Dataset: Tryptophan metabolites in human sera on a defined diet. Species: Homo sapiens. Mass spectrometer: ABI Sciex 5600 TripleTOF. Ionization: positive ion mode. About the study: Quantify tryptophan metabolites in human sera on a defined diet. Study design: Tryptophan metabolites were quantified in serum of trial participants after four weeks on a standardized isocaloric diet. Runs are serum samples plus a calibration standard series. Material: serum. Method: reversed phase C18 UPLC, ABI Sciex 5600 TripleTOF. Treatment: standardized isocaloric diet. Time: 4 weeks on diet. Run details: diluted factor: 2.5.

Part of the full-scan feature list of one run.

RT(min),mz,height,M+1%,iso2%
4.33,138.000,6.6e1,-,-
4.33,161.985,6.4e1,-,-
4.33,125.997,6.4e1,-,-
4.33,195.969,5.3e1,-,-
4.33,88.083,4.7e1,-,-
4.37,144.997,4.6e1,-,-
4.41,358.243,9.6e1,-,-
4.41,277.251,9.2e1,-,-
4.41,217.884,8.1e1,-,-
4.41,157.099,6.9e1,-,-
4.45,128.963,4.1e2,-,-
4.45,139.020,2.6e2,-,-
4.45,203.075,1.9e2,-,-
4.45,275.920,1.0e2,-,-
4.45,155.098,8.9e1,-,-
4.45,212.023,8.5e1,-,-
4.45,155.017,8.0e1,-,-
4.45,257.129,7.2e1,-,-
4.49,124.976,8.0e2,-,-
4.49,195.933,6.7e2,-,-
4.49,137.109,6.2e2,-,-
4.49,186.975,5.8e2,-,-
4.49,155.122,5.7e2,-,-
4.49,113.973,5.0e2,-,-
4.49,97.974,4.8e2,-,-
4.49,141.972,3.6e2,-,-
4.49,100.965,3.4e2,-,-
4.49,279.126,3.1e2,-,-
4.49,190.953,2.8e2,-,-
4.49,119.099,2.3e2,-,-
4.49,197.103,2.2e2,-,-
4.49,163.091,2.0e2,-,-
4.49,225.982,2.0e2,-,-
4.49,161.028,1.9e2,-,-
4.49,91.061,1.8e2,-,-
4.49,116.984,1.8e2,-,-
4.49,157.115,1.8e2,-,-
4.49,145.969,1.8e2,-,-
4.49,168.120,1.6e2,-,-
4.49,191.958,1.5e2,-,-
4.49,90.514,1.5e2,-,-
4.49,209.138,1.5e2,-,-
4.49,180.086,1.4e2,-,-
4.49,268.133,1.4e2,-,-
4.49,384.345,1.3e2,-,-
4.49,85.948,1.2e2,-,-
4.49,138.993,1.1e2,-,-
4.49,167.087,1.1e2,-,-
4.49,182.981,1.1e2,-,-
4.49,115.096,1.1e2,-,-
4.49,188.076,1.1e2,-,-
4.49,213.947,1.1e2,-,-
4.49,110.019,9.9e1,-,-
4.49,111.972,9.8e1,-,-
4.49,139.976,8.0e1,-,-
4.49,201.029,6.2e1,-,-
4.49,91.512,6.0e1,-,-
4.49,227.165,5.9e1,-,-
4.49,133.041,5.6e1,-,-
4.49,122.071,4.8e1,-,-
4.49,146.132,4.7e1,-,-
4.49,146.093,4.7e1,-,-
4.53,125.107,8.6e2,-,-
4.53,55.937,2.4e2,-,-
4.53,97.109,1.8e2,-,-
4.53,107.094,1.5e2,-,-
4.53,372.145,1.0e2,-,-
4.53,167.124,9.4e1,-,-
4.53,178.141,6.0e1,-,-
4.53,163.956,5.4e1,-,-
4.53,75.950,4.5e1,-,-
4.56,218.953,7.4e1,-,-
4.60,109.111,2.0e2,-,-
4.60,223.089,5.9e1,-,-
4.60,215.996,5.8e1,-,-
4.60,102.063,4.0e1,-,-
4.64,171.166,3.7e2,-,-
4.64,56.968,2.5e2,-,-
4.64,187.079,2.4e2,-,-
4.64,125.072,1.6e2,-,-
4.64,148.948,8.5e1,-,-
4.64,201.979,7.5e1,-,-
4.64,102.962,7.1e1,-,-
4.68,253.133,7.3e2,-,-
4.68,213.134,5.5e2,22,-
4.68,211.117,4.9e2,-,-
4.68,177.110,3.8e2,-,-
4.68,195.122,3.8e2,-,-
4.68,153.106,3.5e2,-,-
4.68,171.117,3.0e2,-,-
4.68,369.394,1.0e2,-,-
4.68,97.073,7.0e1,-,-
4.72,239.263,6.7e1,-,-
4.72,170.133,5.1e1,-,-
4.72,79.005,5.0e1,-,-
4.76,120.055,1.4e2,-,-
4.76,383.337,1.2e2,-,-
4.76,193.106,6.4e1,-,-
4.79,331.248,3.7e2,-,-
4.79,203.073,3.3e2,-,-
4.79,313.180,2.2e2,-,-
4.79,234.010,2.1e2,-,-
4.79,199.119,2.0e2,-,-
4.79,219.132,1.8e2,-,-
4.79,327.114,1.8e2,-,-
4.79,85.035,1.3e2,-,-
4.79,185.140,1.3e2,-,-
4.83,101.949,7.6e1,-,-
4.83,85.001,6.2e1,-,-
4.87,245.163,6.3e2,-,-
4.87,195.140,2.2e2,-,-
4.87,229.127,1.8e2,-,-
4.87,167.123,1.8e2,-,-
4.87,96.053,1.4e2,-,-
4.87,138.069,1.2e2,-,-
4.87,153.073,9.0e1,-,-
4.87,139.053,8.3e1,-,-
4.87,162.015,7.7e1,-,-
4.87,163.957,7.0e1,-,-
4.91,75.951,5.1e1,-,-
4.91,216.151,3.6e1,-,-
4.95,75.049,5.1e1,-,-
4.95,57.938,3.0e1,-,-
4.99,95.093,3.3e2,-,-
4.99,124.096,1.8e2,-,-
4.99,214.165,1.4e2,-,-
4.99,262.887,8.9e1,-,-
4.99,95.057,5.9e1,-,-
4.99,100.120,5.3e1,-,-
4.99,124.051,5.2e1,-,-
4.99,200.094,4.7e1,-,-
5.02,172.150,1.8e2,-,-
5.02,155.122,1.6e2,-,-
5.02,139.089,1.6e2,-,-
5.02,127.088,1.0e2,-,-
5.02,225.983,9.8e1,-,-
5.02,116.984,8.9e1,-,-
5.02,221.141,8.1e1,-,-
5.02,153.141,7.4e1,-,-
5.02,143.949,5.3e1,-,-
5.06,165.107,2.3e2,-,-
5.06,148.054,1.4e2,-,-
5.06,171.097,8.5e1,-,-
5.10,111.053,4.8e2,-,-
5.10,129.065,4.3e2,-,-
5.10,146.073,3.9e2,-,-
5.10,101.068,2.5e2,-,-
5.10,172.009,1.2e2,-,-
5.10,83.055,1.2e2,-,-
5.10,151.936,1.1e2,-,-
5.22,194.096,3.8e2,-,-
5.22,167.102,2.7e2,-,-
5.22,55.009,2.5e2,-,-
5.22,83.946,5.1e1,-,-
5.22,115.085,4.4e1,-,-
5.25,215.148,3.8e2,23,-
5.25,190.952,2.8e2,-,-
5.25,191.955,1.2e2,-,-
5.25,139.052,9.5e1,-,-
5.25,154.983,9.1e1,-,-
5.25,136.125,8.6e1,-,-
5.25,223.088,7.7e1,-,-
5.25,196.933,6.2e1,-,-
5.25,175.058,4.4e1,-,-
5.29,137.109,5.3e2,-,-
5.29,272.064,4.9e2,-,-
5.29,243.149,4.8e2,-,-
5.29,225.137,4.4e2,-,-
5.29,165.107,2.7e2,-,-
5.29,283.147,2.4e2,-,-
5.29,91.062,1.7e2,-,-
5.29,211.123,1.2e2,-,-
5.29,234.116,1.0e2,-,-
5.29,112.085,8.1e1,-,-
5.29,138.993,7.4e1,-,-
5.29,156.118,7.3e1,-,-
5.29,111.971,6.6e1,-,-
5.29,85.035,6.5e1,-,-
5.29,116.080,5.4e1,-,-
5.29,119.967,5.1e1,-,-
5.29,81.943,3.1e1,-,-
5.33,235.122,3.1e2,-,-
5.33,236.963,3.0e2,-,-
5.33,167.934,2.6e2,-,-
5.33,122.107,2.5e2,-,-
5.33,234.008,2.5e2,-,-
5.33,94.973,2.3e2,-,-
5.33,353.355,2.3e2,-,-
5.33,144.115,2.0e2,-,-
5.33,132.079,1.7e2,-,-
5.33,110.069,1.6e2,-,-
5.33,351.345,1.5e2,-,-
5.33,84.049,1.3e2,-,-
5.33,100.084,1.3e2,-,-
5.33,123.127,1.1e2,-,-
5.33,172.012,8.4e1,-,-
5.33,137.076,8.4e1,-,-
5.33,158.170,8.1e1,-,-
5.33,113.116,7.7e1,-,-
5.33,125.975,7.2e1,-,-
